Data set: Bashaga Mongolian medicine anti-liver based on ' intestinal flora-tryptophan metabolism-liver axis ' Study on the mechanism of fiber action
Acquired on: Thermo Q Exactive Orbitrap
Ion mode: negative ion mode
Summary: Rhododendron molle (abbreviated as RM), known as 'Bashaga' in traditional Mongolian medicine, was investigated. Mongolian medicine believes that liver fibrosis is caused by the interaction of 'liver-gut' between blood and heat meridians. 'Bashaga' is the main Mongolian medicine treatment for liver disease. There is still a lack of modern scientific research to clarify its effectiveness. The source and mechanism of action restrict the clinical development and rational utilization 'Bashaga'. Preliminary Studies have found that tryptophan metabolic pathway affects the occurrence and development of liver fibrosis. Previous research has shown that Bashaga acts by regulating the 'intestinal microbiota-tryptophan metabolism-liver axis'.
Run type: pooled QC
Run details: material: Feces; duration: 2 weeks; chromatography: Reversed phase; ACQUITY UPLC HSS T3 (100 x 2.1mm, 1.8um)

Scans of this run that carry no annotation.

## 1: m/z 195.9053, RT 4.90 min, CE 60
M/Z | Relative intensity
61.9869 | 219
103.9188 | 1000
104.9191 | 15
160.8410 | 584

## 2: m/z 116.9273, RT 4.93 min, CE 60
M/Z | Relative intensity
99.9244 | 1000
100.9244 | 110
116.9270 | 135

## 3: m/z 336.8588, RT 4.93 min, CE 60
M/Z | Relative intensity
53.1077 | 710
73.1660 | 785
80.3787 | 675
81.5841 | 902
87.9240 | 1000
92.3427 | 970
189.7496 | 816
197.0429 | 933
229.1484 | 923

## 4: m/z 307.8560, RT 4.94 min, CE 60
M/Z | Relative intensity
56.9619 | 725
59.9219 | 758
87.9236 | 708
90.0015 | 859
169.9594 | 832
179.2006 | 1000
184.2090 | 998

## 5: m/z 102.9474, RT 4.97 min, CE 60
M/Z | Relative intensity
54.0840 | 450
59.7571 | 562
64.7368 | 539
67.4159 | 539
80.9000 | 648
87.9238 | 1000
95.5567 | 565

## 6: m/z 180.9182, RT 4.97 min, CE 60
M/Z | Relative intensity
61.9870 | 1000
68.9185 | 94
87.9238 | 632
92.9187 | 135
103.9192 | 122
104.9266 | 550
105.1138 | 117

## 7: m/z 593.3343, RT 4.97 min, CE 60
M/Z | Relative intensity
54.3520 | 191
58.3381 | 218
90.4007 | 231
92.3408 | 1000
115.6913 | 257
148.8048 | 262
151.9113 | 226
231.6467 | 275
261.9839 | 264
405.3579 | 263

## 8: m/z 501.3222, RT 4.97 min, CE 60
M/Z | Relative intensity
54.1717 | 205
65.4636 | 200
71.3670 | 204
92.3416 | 1000
114.0185 | 250
258.5894 | 230
374.1026 | 246

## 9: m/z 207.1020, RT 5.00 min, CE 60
M/Z | Relative intensity
58.0794 | 46
59.9876 | 46
61.9869 | 1000
87.9238 | 53
129.1111 | 42
131.0541 | 44
140.1064 | 56
149.0600 | 118

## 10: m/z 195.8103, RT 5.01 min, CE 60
M/Z | Relative intensity
61.9869 | 184
103.9188 | 1000
160.8409 | 427

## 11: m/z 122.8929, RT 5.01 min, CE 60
M/Z | Relative intensity
57.5309 | 865
60.9526 | 801
62.0193 | 747
69.2571 | 754
69.4972 | 772
82.5582 | 916
88.4802 | 1000
92.3416 | 974

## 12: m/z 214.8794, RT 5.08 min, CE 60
M/Z | Relative intensity
61.9869 | 551
75.9828 | 11
122.8929 | 1000
144.0076 | 225

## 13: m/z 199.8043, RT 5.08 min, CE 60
M/Z | Relative intensity
51.9839 | 40
61.0411 | 46
61.9869 | 112
65.8898 | 53
110.1044 | 56
123.0657 | 50
162.8380 | 1000
164.8351 | 916

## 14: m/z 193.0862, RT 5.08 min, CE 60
M/Z | Relative intensity
61.9869 | 345
98.9186 | 153
101.9235 | 708
148.1957 | 168
158.8459 | 629
177.0550 | 1000
189.0879 | 175
191.1101 | 148
193.0864 | 833

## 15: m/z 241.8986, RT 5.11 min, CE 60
M/Z | Relative intensity
61.9869 | 217
92.3436 | 34
103.9188 | 1000

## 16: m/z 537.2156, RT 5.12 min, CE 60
M/Z | Relative intensity
54.9880 | 101
61.9869 | 108
79.9559 | 147
96.9585 | 1000
164.8457 | 110
177.9267 | 116
203.7715 | 143
271.1198 | 122
300.3142 | 113
379.7006 | 115
391.2855 | 153

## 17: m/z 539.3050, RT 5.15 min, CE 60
M/Z | Relative intensity
57.0608 | 73
61.9868 | 104
79.0919 | 97
79.9559 | 159
96.9585 | 1000
146.9883 | 100
467.3856 | 99

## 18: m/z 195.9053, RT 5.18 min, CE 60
M/Z | Relative intensity
61.9869 | 190
87.9238 | 12
93.9536 | 10
103.9188 | 1000
138.9539 | 10
160.8410 | 423
163.8252 | 11

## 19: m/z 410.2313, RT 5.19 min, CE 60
M/Z | Relative intensity
65.9967 | 110
70.9000 | 108
78.9577 | 1000
83.0330 | 154
141.0730 | 125
144.8970 | 137
400.3527 | 155

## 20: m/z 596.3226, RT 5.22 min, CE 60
M/Z | Relative intensity
59.9219 | 627
132.0447 | 915
134.8545 | 767
160.0390 | 1000
278.0879 | 704
357.2498 | 674
360.1026 | 797
374.7950 | 817
442.4704 | 761
475.4338 | 861
485.8545 | 814
501.4003 | 794

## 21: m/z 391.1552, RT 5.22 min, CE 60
M/Z | Relative intensity
87.9195 | 974
93.8692 | 1000
249.0320 | 980
353.2866 | 974

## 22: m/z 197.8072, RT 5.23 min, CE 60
M/Z | Relative intensity
59.9149 | 29
61.9869 | 172
160.8416 | 279
162.8382 | 1000

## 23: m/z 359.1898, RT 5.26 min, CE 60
M/Z | Relative intensity
79.9559 | 1000

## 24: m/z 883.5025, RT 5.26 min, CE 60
M/Z | Relative intensity
98.9760 | 845
461.9228 | 902
724.9114 | 1000
858.8741 | 932

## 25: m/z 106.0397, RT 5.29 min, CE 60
M/Z | Relative intensity
51.6570 | 183
61.0552 | 176
65.0129 | 1000
67.1450 | 206
92.3419 | 438

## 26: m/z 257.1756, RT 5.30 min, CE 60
M/Z | Relative intensity
50.9646 | 258
73.0183 | 267
84.2076 | 260
89.5310 | 275
92.3430 | 1000
104.3288 | 335
111.7403 | 329

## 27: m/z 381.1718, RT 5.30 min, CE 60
M/Z | Relative intensity
55.0294 | 46
79.9559 | 1000
80.9635 | 193
150.9028 | 54

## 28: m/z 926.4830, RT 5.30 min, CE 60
M/Z | Relative intensity
268.0844 | 763
276.2737 | 804
337.7314 | 790
343.7911 | 744
400.8313 | 1000

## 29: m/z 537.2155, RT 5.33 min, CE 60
M/Z | Relative intensity
61.9869 | 40
79.9559 | 238
79.9598 | 32
80.9638 | 54
95.9505 | 46
96.9587 | 1000
120.8938 | 22
184.8635 | 29
250.2574 | 32
262.8775 | 28
291.9309 | 25
391.2855 | 63

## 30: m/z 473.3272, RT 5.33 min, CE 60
M/Z | Relative intensity
92.3436 | 1000
133.6448 | 160
188.3930 | 195
212.3027 | 146
239.3113 | 158
341.1996 | 165

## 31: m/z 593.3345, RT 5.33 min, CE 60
M/Z | Relative intensity
51.3078 | 723
65.6942 | 710
70.4283 | 713
92.3440 | 882
110.7579 | 869
138.6491 | 792
189.1452 | 1000
245.6935 | 794
340.5195 | 819
370.4304 | 903

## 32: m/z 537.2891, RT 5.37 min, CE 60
M/Z | Relative intensity
58.0252 | 18
68.9750 | 20
79.9560 | 349
80.9636 | 30
95.9509 | 120
96.9588 | 1000
102.0903 | 25
132.9229 | 24
140.9127 | 25
471.3749 | 28
537.2912 | 43

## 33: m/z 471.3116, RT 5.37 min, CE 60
M/Z | Relative intensity
74.0941 | 414
96.9583 | 1000
160.0166 | 479
208.9065 | 480
231.1228 | 453
254.7116 | 573
294.0610 | 475
397.3110 | 687

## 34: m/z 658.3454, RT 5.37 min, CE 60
M/Z | Relative intensity
61.9869 | 1000
84.0016 | 19
201.0371 | 21
514.9776 | 24
566.3672 | 21

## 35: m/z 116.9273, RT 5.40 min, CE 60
M/Z | Relative intensity
54.1887 | 20
54.5946 | 20
56.6863 | 24
57.2353 | 20
68.8168 | 22
84.3432 | 22
92.3416 | 115
96.7047 | 23
99.9243 | 1000
100.9244 | 53
116.9273 | 44

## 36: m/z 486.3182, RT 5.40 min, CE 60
M/Z | Relative intensity
61.9869 | 1000
93.1181 | 59
107.0679 | 63
156.9224 | 66
188.1964 | 65
280.7530 | 62
407.3172 | 74
439.2375 | 69

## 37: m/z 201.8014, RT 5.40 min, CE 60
M/Z | Relative intensity
80.9180 | 457
97.0571 | 488
101.0570 | 583
164.8353 | 1000

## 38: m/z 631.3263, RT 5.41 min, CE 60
M/Z | Relative intensity
63.9251 | 553
99.9496 | 644
154.9794 | 710
241.1801 | 917
253.2715 | 769
292.8231 | 761
373.8078 | 654
453.9666 | 1000

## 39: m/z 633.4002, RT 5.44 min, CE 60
M/Z | Relative intensity
55.0174 | 607
63.0694 | 464
75.0073 | 1000
75.0874 | 452
104.1115 | 595
224.7754 | 471
235.9972 | 471
246.9358 | 478
297.7408 | 508
526.5216 | 652

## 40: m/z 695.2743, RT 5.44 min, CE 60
M/Z | Relative intensity
55.9789 | 716
57.9785 | 754
443.0406 | 936
476.4217 | 1000

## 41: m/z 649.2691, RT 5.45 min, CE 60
M/Z | Relative intensity
96.9846 | 859
110.0395 | 988
119.0976 | 910
135.1416 | 999
310.8507 | 801
322.9532 | 945
335.2891 | 916
345.9609 | 1000
356.8145 | 914

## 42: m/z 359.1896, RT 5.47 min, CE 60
M/Z | Relative intensity
79.9559 | 1000

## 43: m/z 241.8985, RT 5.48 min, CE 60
M/Z | Relative intensity
61.9869 | 187
103.9188 | 1000
104.9194 | 11

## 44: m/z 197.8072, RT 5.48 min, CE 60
M/Z | Relative intensity
50.0402 | 25
61.9868 | 110
147.9920 | 31
160.8412 | 361
162.8380 | 1000

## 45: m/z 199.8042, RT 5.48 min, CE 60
M/Z | Relative intensity
52.9755 | 34
61.9867 | 62
107.0709 | 46
156.0996 | 41
162.8380 | 1000
164.8349 | 829

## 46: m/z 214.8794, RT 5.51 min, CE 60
M/Z | Relative intensity
61.9869 | 562
122.8929 | 1000
144.0080 | 156

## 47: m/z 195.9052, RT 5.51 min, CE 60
M/Z | Relative intensity
61.9869 | 170
103.9188 | 1000
160.8410 | 501

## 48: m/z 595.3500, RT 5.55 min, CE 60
M/Z | Relative intensity
51.9961 | 501
59.0122 | 527
134.0965 | 1000
271.8704 | 610
312.7144 | 588
423.1125 | 647

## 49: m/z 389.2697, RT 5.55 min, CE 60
M/Z | Relative intensity
53.8919 | 153
145.0767 | 162
356.3879 | 182
389.2692 | 1000

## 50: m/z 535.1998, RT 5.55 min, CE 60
M/Z | Relative intensity
67.0457 | 798
81.9944 | 866
98.0625 | 844
104.0538 | 888
201.0829 | 947
217.1535 | 1000
381.9350 | 998
400.2962 | 942
412.2065 | 975
444.7542 | 999

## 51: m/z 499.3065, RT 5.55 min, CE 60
M/Z | Relative intensity
51.5060 | 219
85.3066 | 238
92.3449 | 1000
277.7382 | 297
350.5203 | 369
427.6372 | 363
492.7862 | 297
